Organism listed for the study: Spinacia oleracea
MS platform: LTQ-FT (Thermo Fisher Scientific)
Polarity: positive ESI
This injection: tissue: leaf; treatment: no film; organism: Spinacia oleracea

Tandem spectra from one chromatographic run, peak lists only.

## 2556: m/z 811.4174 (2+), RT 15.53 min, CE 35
> 33 %: 666.062 680.025 736.247 736.959 | 8–33 %: 681.037 722.606 727.688 787.794 788.490 1065.379 1066.373 1164.473 1165.496 1221.501 1222.540 | ≤ 8 %: 666.899 793.185 794.123 994.341 995.432 1166.545 1223.624

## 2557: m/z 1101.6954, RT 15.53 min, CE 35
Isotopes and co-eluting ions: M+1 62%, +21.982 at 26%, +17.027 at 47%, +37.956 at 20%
> 33 %: 665.306 | 8–33 %: 485.270 607.275 647.213 1043.344 1083.628 | ≤ 8 %: 339.193 372.174 391.099 486.320 504.284 514.260 536.211 598.405 632.334 745.349 834.396 891.449 892.366 970.333 988.515 1073.487

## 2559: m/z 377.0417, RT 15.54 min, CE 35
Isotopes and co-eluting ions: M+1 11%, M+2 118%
> 33 %: 308.022 308.943 | ≤ 8 %: 359.122

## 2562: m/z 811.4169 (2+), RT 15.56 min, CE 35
> 33 %: 680.017 736.535 | 8–33 %: 666.074 680.915 722.346 723.166 737.439 788.526 793.082 1065.421 1164.465 1165.511 1222.482 | ≤ 8 %: 666.922 727.596 728.512 787.726 793.989 994.359 1066.498 1166.531 1221.441

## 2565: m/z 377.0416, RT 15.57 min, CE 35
> 33 %: 307.992 308.996

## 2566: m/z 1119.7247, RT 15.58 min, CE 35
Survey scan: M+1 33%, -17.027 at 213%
> 33 %: 431.421 579.274 1048.554

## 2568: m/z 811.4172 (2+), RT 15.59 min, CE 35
> 33 %: 680.029 736.567 | 8–33 %: 666.048 680.929 722.288 723.083 737.418 788.085 1065.370 1164.473 1165.510 1221.491 | ≤ 8 %: 308.254 666.987 727.669 788.932 792.740 793.479 994.466 1066.336 1166.486 1222.507

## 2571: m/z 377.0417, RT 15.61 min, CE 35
> 33 %: 307.958 308.967 | ≤ 8 %: 333.130

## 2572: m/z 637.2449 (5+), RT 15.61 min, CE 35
> 33 %: 770.849 875.749 | 8–33 %: 279.801 608.018 610.668 614.148 617.077 620.669 621.668 622.700 624.421 625.063 728.069 731.700 739.200 749.014 752.608 766.469 778.724 860.438 869.345 874.858

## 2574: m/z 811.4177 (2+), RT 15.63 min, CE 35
> 33 %: 680.024 736.303 736.978 | 8–33 %: 665.762 666.654 680.867 722.672 727.654 788.145 793.099 1065.389 1164.458 1165.505 1221.516 1222.521 | ≤ 8 %: 308.199 723.384 737.894 794.002 994.431 1066.409 1166.491

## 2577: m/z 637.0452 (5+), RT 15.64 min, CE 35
> 33 %: 622.712 624.487 625.216 745.283 749.053 759.986 875.203 876.053 | 8–33 %: 279.674 604.644 621.445 735.069 738.937 740.021 755.606 767.140 770.804 778.136 781.410 792.121 869.423 932.841

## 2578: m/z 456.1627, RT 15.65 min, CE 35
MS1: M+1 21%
> 33 %: 412.193 | 8–33 %: 327.178 410.212 413.273 423.394 | ≤ 8 %: 432.384 438.124 441.336 446.441

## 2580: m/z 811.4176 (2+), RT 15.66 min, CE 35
> 33 %: 679.720 680.344 736.610 | 8–33 %: 665.794 666.434 680.964 722.584 737.422 787.855 788.518 1065.377 1164.444 1165.471 1221.460 1222.545 | ≤ 8 %: 308.234 727.965 793.107 793.951 994.428 1066.448 1166.514

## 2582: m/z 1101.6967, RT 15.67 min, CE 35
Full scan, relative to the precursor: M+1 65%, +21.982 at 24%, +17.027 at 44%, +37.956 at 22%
> 33 %: 665.184 | 8–33 %: 485.253 486.247 607.346 647.347 1043.357 1083.634 | ≤ 8 %: 339.133 357.175 372.304 391.319 504.189 514.302 536.258 632.358 637.287 745.274 891.422 892.471 970.338 988.416

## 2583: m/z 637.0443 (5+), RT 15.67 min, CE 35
> 33 %: 619.236 624.524 770.532 875.142 875.868 | 8–33 %: 279.837 611.302 613.366 616.695 622.513 625.238 724.196 738.134 749.015 752.728 763.016 766.674 781.168 860.371 868.958 869.885 932.504

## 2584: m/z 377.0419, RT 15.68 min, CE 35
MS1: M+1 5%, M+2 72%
> 33 %: 307.963 308.991

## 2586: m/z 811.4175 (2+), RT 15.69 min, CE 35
> 33 %: 680.024 736.553 | 8–33 %: 666.015 680.918 722.624 737.484 788.087 793.120 1065.322 1164.476 1165.446 1221.511 1222.512 | ≤ 8 %: 666.944 727.612 728.465 788.909 793.952 994.437 995.483 1066.470 1166.440

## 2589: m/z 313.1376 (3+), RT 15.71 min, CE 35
> 33 %: 419.849 | 8–33 %: 286.332 387.897 410.869 | ≤ 8 %: 291.907 297.982 303.905 347.376 402.388 405.888 433.873

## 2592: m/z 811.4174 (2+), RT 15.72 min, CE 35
> 33 %: 680.050 736.268 736.992 | 8–33 %: 665.804 666.522 680.960 722.706 727.597 788.086 793.193 1065.363 1066.433 1164.478 1165.482 1221.519 1222.500 | ≤ 8 %: 308.231 728.592 788.952 794.037 994.426 1166.456

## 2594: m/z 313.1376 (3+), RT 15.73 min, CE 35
> 33 %: 419.825 | 8–33 %: 286.342 387.900 410.810 | ≤ 8 %: 291.902 298.033 304.014 347.263 401.905 405.869 433.700

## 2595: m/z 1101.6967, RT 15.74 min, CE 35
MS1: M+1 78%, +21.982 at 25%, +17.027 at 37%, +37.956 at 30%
> 33 %: 665.202 | 8–33 %: 485.275 607.224 647.208 892.327 1043.367 1083.568 | ≤ 8 %: 339.061 391.283 486.224 504.261 536.218 632.349 637.299 834.436 859.437 891.288 988.313 1073.518

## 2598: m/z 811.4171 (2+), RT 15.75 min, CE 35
> 33 %: 666.033 680.043 736.290 736.972 | 8–33 %: 681.004 722.617 728.062 787.770 788.473 793.127 1065.387 1066.444 1164.486 1165.506 1166.487 1221.554 1222.539 | ≤ 8 %: 723.423 727.262 780.224 794.065 994.411

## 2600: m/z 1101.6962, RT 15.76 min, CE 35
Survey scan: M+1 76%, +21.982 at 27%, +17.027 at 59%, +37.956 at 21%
> 33 %: 665.213 | 8–33 %: 339.213 485.280 486.264 607.201 647.371 1043.306 1083.592 | ≤ 8 %: 357.276 391.261 504.235 514.130 536.291 632.329 833.651 834.528 891.353 892.294 988.456

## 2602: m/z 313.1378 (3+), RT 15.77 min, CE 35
> 33 %: 419.838 | 8–33 %: 298.001 387.591 401.906 410.861 | ≤ 8 %: 286.260 292.089 303.978 347.418 388.357 405.874 433.903

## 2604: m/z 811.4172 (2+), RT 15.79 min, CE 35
> 33 %: 680.049 736.543 | 8–33 %: 666.069 680.927 722.362 723.056 737.419 788.064 793.436 1065.375 1164.522 1165.468 1221.469 1222.463 | ≤ 8 %: 308.190 666.935 727.763 788.939 994.377 1066.445 1166.430 1223.427

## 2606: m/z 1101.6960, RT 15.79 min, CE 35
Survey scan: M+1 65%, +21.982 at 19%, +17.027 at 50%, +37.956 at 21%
> 33 %: 665.274 | 8–33 %: 485.303 486.263 607.272 647.359 1043.383 1083.572 | ≤ 8 %: 339.191 391.200 504.234 514.235 536.255 632.210 712.393 745.491 834.320 873.882 891.335 892.285 970.364 988.567

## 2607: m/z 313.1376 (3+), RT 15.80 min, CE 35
> 33 %: 419.820 | 8–33 %: 298.040 387.875 401.931 410.861 | ≤ 8 %: 286.378 291.916 303.937 347.422 386.874 405.922 433.893

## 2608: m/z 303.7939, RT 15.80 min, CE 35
> 33 %: 276.994 294.689 | 8–33 %: 267.074 271.832 273.338 279.115 280.148 281.936 291.997 | ≤ 8 %: 154.103 155.848 181.001 182.112 212.215 227.014 236.075 246.848 259.070 261.741 269.003 270.973 286.168

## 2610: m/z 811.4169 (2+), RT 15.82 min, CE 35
> 33 %: 680.068 736.605 | 8–33 %: 665.763 666.422 680.908 722.617 737.450 788.152 1065.381 1164.404 1165.448 1221.457 1222.514 | ≤ 8 %: 723.487 727.686 793.220 794.019 994.397 995.393 1066.396 1166.501 1223.535

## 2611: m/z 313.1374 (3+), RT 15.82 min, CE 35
> 33 %: 419.832 | 8–33 %: 298.028 387.849 410.868 | ≤ 8 %: 286.390 291.683 303.972 347.199 386.786 401.910 433.885

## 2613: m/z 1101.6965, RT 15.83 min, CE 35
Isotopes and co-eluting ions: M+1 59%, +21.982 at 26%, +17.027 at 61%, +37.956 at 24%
> 33 %: 665.228 | 8–33 %: 485.294 486.207 607.283 647.190 1043.457 1083.583 | ≤ 8 %: 339.214 391.038 504.264 514.396 536.297 598.340 632.313 637.256 745.534 834.234 874.425 891.358 892.330 970.463 1042.845

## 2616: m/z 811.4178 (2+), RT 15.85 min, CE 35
> 33 %: 680.079 736.573 | 8–33 %: 666.117 681.013 722.675 737.457 788.096 1164.504 1165.471 1221.489 1222.565 | ≤ 8 %: 308.314 666.952 723.425 727.697 728.481 788.884 793.534 994.401 1065.402 1066.503 1166.518

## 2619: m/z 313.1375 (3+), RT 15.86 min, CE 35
> 33 %: 419.816 | 8–33 %: 298.007 304.006 387.905 401.869 410.855 | ≤ 8 %: 286.256 291.907 293.493 347.243 386.763 405.802 433.905

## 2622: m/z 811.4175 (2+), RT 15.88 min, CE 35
> 33 %: 680.045 736.583 | 8–33 %: 665.983 680.981 722.592 737.367 788.033 793.531 1065.451 1164.526 1165.535 1221.484 1222.477 | ≤ 8 %: 666.859 723.454 727.554 728.353 788.976 994.418 995.398 1066.451 1166.487

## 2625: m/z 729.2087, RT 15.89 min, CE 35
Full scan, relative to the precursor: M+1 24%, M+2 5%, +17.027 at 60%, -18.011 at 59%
> 33 %: 388.975 390.127 538.230 553.182 556.194 657.701 658.418 674.386 713.301 716.466 | 8–33 %: 296.895 357.256 391.095 464.216 549.091 555.298 570.274 614.404 683.548 692.239 710.461 714.110

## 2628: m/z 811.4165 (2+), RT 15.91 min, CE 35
> 33 %: 680.074 736.542 | 8–33 %: 666.073 680.898 722.620 737.481 788.050 1065.387 1164.428 1165.471 1221.483 1222.479 | ≤ 8 %: 308.080 666.958 671.428 723.397 727.733 788.889 793.555 994.327 1066.448 1166.498

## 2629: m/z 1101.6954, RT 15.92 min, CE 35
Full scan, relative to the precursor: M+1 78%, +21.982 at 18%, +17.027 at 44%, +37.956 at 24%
> 33 %: 665.243 | 8–33 %: 485.353 647.260 1043.329 1083.498 | ≤ 8 %: 339.147 391.305 486.259 504.274 514.195 607.199 632.166 637.325 712.329 746.191 834.320 859.160 891.410 892.289 970.373 988.255 1073.466

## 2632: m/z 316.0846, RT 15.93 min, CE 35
> 33 %: 122.106 195.112 | 8–33 %: 297.204 | ≤ 8 %: 153.143 270.064 298.211 306.914

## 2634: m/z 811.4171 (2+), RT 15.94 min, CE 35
> 33 %: 680.061 736.553 | 8–33 %: 665.831 666.493 680.960 722.619 737.423 788.528 1164.452 1165.529 1221.458 | ≤ 8 %: 308.246 723.545 727.631 787.781 793.099 793.984 994.391 1065.493 1066.479 1166.507 1222.530

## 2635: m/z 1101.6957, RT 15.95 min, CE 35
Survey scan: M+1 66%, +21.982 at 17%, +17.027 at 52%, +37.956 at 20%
> 33 %: 665.285 | 8–33 %: 485.282 607.211 647.331 1043.263 1083.504 | ≤ 8 %: 339.071 391.250 486.215 504.344 514.129 536.225 598.409 619.464 632.295 834.407 859.263 873.802 891.158 892.187 970.347 988.289

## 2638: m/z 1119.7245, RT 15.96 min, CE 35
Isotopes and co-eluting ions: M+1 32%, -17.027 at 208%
> 33 %: 1075.446

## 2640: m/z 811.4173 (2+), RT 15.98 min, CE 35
> 33 %: 680.063 736.557 | 8–33 %: 666.077 680.908 722.619 737.439 788.065 1065.372 1164.472 1165.486 1221.466 | ≤ 8 %: 308.212 666.950 723.470 727.641 728.469 793.304 794.024 994.359 1066.386 1166.487 1222.490

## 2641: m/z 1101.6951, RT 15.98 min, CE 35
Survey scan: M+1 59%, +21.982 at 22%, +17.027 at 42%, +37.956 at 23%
> 33 %: 665.309 | 8–33 %: 485.344 607.204 647.321 1043.338 1083.447 | ≤ 8 %: 339.246 391.295 486.363 504.175 514.132 536.178 598.486 632.313 745.118 834.261 859.414 874.167 891.095 892.379 970.400 988.379

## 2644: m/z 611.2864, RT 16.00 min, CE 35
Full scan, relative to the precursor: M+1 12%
> 33 %: 397.235 398.226 448.226 449.209 | 8–33 %: 195.120 236.119 366.200 369.191 399.224 437.212 450.211 578.184 | ≤ 8 %: 196.143 237.175 365.222 367.256 368.211 435.243 436.140 579.195 592.241 593.277

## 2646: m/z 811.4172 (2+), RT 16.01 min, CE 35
> 33 %: 680.069 736.548 | 8–33 %: 665.839 666.462 680.987 722.590 737.439 788.492 1065.364 1164.506 1165.505 1221.500 1222.495 | ≤ 8 %: 308.162 723.451 727.689 787.730 793.125 793.957 994.357 1066.391 1166.543

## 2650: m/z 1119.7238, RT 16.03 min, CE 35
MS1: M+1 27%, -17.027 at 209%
> 33 %: 829.393

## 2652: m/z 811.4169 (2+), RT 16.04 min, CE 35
> 33 %: 679.812 680.517 736.579 | 8–33 %: 666.076 722.655 737.381 787.891 788.523 1065.383 1164.459 1165.519 1221.478 1222.489 | ≤ 8 %: 308.188 667.019 723.521 727.643 793.142 794.019 994.396 1066.363 1166.558

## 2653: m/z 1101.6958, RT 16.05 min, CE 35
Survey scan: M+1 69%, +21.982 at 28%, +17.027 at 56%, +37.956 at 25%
> 33 %: 665.278 | 8–33 %: 485.296 486.185 607.177 647.310 1043.386 1083.486 | ≤ 8 %: 339.176 372.277 391.215 504.195 514.082 536.328 598.257 632.235 637.245 664.652 745.087 859.337 891.353 892.342 988.496

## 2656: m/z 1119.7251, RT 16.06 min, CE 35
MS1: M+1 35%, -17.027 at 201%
> 33 %: 875.386 996.781 1091.683 | 8–33 %: 836.380 1030.494

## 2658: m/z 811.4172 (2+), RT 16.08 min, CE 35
> 33 %: 680.512 736.581 | 8–33 %: 666.079 679.731 722.620 737.436 787.809 788.550 793.135 1164.503 1165.484 1221.444 | ≤ 8 %: 308.156 666.911 723.436 727.718 794.047 994.346 1065.444 1066.420 1166.514 1222.488

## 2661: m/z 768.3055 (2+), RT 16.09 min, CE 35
> 33 %: 745.464 750.572 | 8–33 %: 686.980 741.759 754.241 754.872 | ≤ 8 %: 649.411 658.398 660.507 669.453 672.839 678.092 682.968 689.087 717.067 722.067 725.611 731.036 732.406 736.499 737.301 739.684

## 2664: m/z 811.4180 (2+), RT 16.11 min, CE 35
> 33 %: 680.342 736.621 | 8–33 %: 665.726 666.511 679.732 680.974 722.617 737.426 788.054 1164.519 1165.502 1221.479 1222.413 | ≤ 8 %: 723.394 728.058 788.928 793.029 793.986 995.326 1065.381 1066.447 1166.600

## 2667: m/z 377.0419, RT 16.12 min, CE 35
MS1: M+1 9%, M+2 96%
> 33 %: 307.960 309.027

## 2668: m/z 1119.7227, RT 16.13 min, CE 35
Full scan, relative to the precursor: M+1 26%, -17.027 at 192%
> 33 %: 1074.404

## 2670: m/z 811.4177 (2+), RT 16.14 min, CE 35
> 33 %: 680.122 736.695 | 8–33 %: 666.168 681.016 723.051 737.438 788.206 793.322 1065.397 1066.469 1164.571 1165.504 1221.506 1222.459 | ≤ 8 %: 308.221 722.342 727.707 788.830 794.139 994.361 1166.589 1223.437

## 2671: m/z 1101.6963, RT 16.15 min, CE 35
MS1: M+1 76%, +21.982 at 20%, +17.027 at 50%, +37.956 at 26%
> 33 %: 665.198 | 8–33 %: 339.240 485.264 486.167 607.257 647.351 1043.334 1083.468 | ≤ 8 %: 372.174 391.262 504.262 514.347 536.221 632.216 637.273 745.382 834.419 859.189 891.176 892.322 970.359 988.374

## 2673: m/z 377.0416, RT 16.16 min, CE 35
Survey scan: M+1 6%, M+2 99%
> 33 %: 307.966 309.029

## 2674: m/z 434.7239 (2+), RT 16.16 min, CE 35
> 33 %: 326.112 331.223 538.099 543.220 | 8–33 %: 226.278 328.676 | ≤ 8 %: 213.078 298.221 308.070 313.178 382.199 544.120 656.399

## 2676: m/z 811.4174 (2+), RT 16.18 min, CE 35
> 33 %: 680.051 736.207 737.004 | 8–33 %: 665.807 666.512 680.968 722.648 727.614 788.082 793.104 1065.371 1066.426 1164.452 1165.457 1221.494 1222.479 | ≤ 8 %: 308.261 723.516 788.900 994.363 995.402 1166.467

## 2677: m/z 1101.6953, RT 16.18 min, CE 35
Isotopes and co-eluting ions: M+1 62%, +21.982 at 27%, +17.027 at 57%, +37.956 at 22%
> 33 %: 665.231 | 8–33 %: 485.296 607.292 647.325 1043.382 1083.583 | ≤ 8 %: 339.187 391.011 486.141 504.068 514.176 536.253 598.222 619.484 632.224 745.317 859.294 873.596 891.376 892.277 970.216 988.348

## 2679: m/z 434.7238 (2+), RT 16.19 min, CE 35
> 33 %: 326.195 331.188 538.163 543.185 543.956 | 8–33 %: 226.160 313.242 328.690 | ≤ 8 %: 187.245 213.083 215.015 298.205 308.171 382.223 396.330 416.126 417.038 423.285 531.353 539.178 544.801 656.413

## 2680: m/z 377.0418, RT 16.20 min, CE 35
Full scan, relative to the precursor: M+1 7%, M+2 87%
> 33 %: 307.973 308.926

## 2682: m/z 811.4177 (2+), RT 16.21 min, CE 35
> 33 %: 680.357 736.646 | 8–33 %: 666.184 679.737 680.972 722.686 737.450 788.211 1164.536 1165.496 1221.448 1222.525 | ≤ 8 %: 666.833 723.466 727.766 728.606 793.537 994.364 1065.362 1066.418 1166.567 1223.538
